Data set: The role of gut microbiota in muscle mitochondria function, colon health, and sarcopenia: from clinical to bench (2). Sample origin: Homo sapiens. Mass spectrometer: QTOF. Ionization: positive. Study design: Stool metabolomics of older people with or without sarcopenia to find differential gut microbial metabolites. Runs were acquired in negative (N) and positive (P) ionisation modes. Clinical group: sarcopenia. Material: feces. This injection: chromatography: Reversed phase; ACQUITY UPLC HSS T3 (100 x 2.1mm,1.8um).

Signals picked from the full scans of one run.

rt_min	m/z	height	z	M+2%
1.84	150.091	4.5e2	-	-
1.84	319.185	3.7e2	-	-
1.84	241.155	2.8e2	-	-
1.85	178.123	1.7e3	-	-
1.85	297.144	6.1e2	-	-
1.85	278.140	4.0e2	-	-
1.85	188.129	2.9e2	-	-
1.86	189.123	1.8e3	-	-
1.86	160.076	1.7e3	-	-
1.86	204.159	8.5e2	-	-
1.86	227.138	4.7e2	-	-
1.86	330.165	4.3e2	-	-
1.86	249.084	4.1e2	-	-
1.86	314.180	4.0e2	-	-
1.86	143.118	3.4e2	-	-
1.86	96.962	3.2e2	-	-
1.86	230.113	3.2e2	-	-
1.86	215.990	3.0e2	-	-
1.87	191.118	1.7e3	-	-
1.87	162.055	1.3e3	-	-
1.87	138.019	8.4e2	-	-
1.87	190.123	7.3e2	-	-
1.87	148.076	5.7e2	-	-
1.87	272.937	5.0e2	-	-
1.87	271.139	4.8e2	-	-
1.87	300.146	4.8e2	-	-
1.87	250.107	4.5e2	-	-
1.87	351.155	4.5e2	-	-
1.87	236.102	3.9e2	-	-
1.87	325.176	3.7e2	-	-
1.87	323.160	3.6e2	-	-
1.87	278.186	3.5e2	-	-
1.87	217.038	3.5e2	-	-
1.87	78.023	3.3e2	-	-
1.88	169.097	1.7e3	-	-
1.88	127.050	1.4e3	-	-
1.88	266.139	8.2e2	-	-
1.88	263.097	6.0e2	-	-
1.88	226.108	5.8e2	-	-
1.88	221.129	4.1e2	-	-
1.88	304.164	3.9e2	-	-
1.88	296.150	3.5e2	-	-
1.88	283.126	3.4e2	-	-
1.88	232.119	2.8e2	-	-
1.88	233.149	1.7e3	-	-
1.88	261.144	8.4e2	-	-
1.88	344.128	7.7e2	-	-
1.88	324.180	4.0e2	-	-
1.88	370.149	3.8e2	-	-
1.88	145.134	3.4e2	-	-
1.88	136.040	3.1e2	-	-
1.89	203.139	1.6e3	-	-
1.89	231.084	1.1e3	-	-
1.89	110.060	6.1e2	-	-
1.89	285.149	4.9e2	-	-
1.89	203.058	4.1e2	-	-
1.89	252.017	3.6e2	-	-
1.89	304.186	3.2e2	-	-
1.89	87.925	3.0e2	-	-
1.90	289.175	1.4e3	-	-
1.90	227.102	1.4e3	-	-
1.90	238.144	9.9e2	-	-
1.90	228.134	9.2e2	-	-
1.90	56.966	4.6e2	-	-
1.90	200.022	3.9e2	-	-
1.90	260.129	3.9e2	-	-
1.90	301.175	3.7e2	-	-
1.91	243.134	1.6e3	-	-
1.91	204.102	1.2e3	-	-
1.91	288.124	1.0e3	-	-
1.91	180.063	9.9e2	-	-
1.91	171.113	9.7e2	-	-
1.91	249.124	9.4e2	-	-
1.91	218.104	8.8e2	-	-
1.91	125.026	5.4e2	-	-
1.91	254.141	4.4e2	-	-
1.91	209.094	3.8e2	-	-
1.91	250.143	3.2e2	-	-
1.91	74.932	2.9e2	-	-
1.91	126.999	2.6e2	-	-
1.92	174.149	9.7e2	-	-
1.92	318.166	7.7e2	-	-
1.92	112.075	5.9e2	-	-
1.92	243.170	4.3e2	-	-
1.92	287.123	3.6e2	-	-
1.92	222.076	3.5e2	-	-
1.92	299.196	3.5e2	-	-
1.92	241.119	3.4e2	-	-
1.93	290.172	7.4e2	-	-
1.93	266.105	4.5e2	-	-
1.93	158.021	3.1e2	-	-
1.93	127.956	2.9e2	-	-
1.93	281.149	1.6e3	-	-
1.93	269.114	3.9e2	-	-
1.93	136.112	3.6e2	-	-
1.93	227.140	3.5e2	-	-
1.93	114.092	3.5e2	-	-
1.93	350.169	3.3e2	-	-
1.93	128.070	2.8e2	-	-
1.94	173.129	1.0e3	-	-
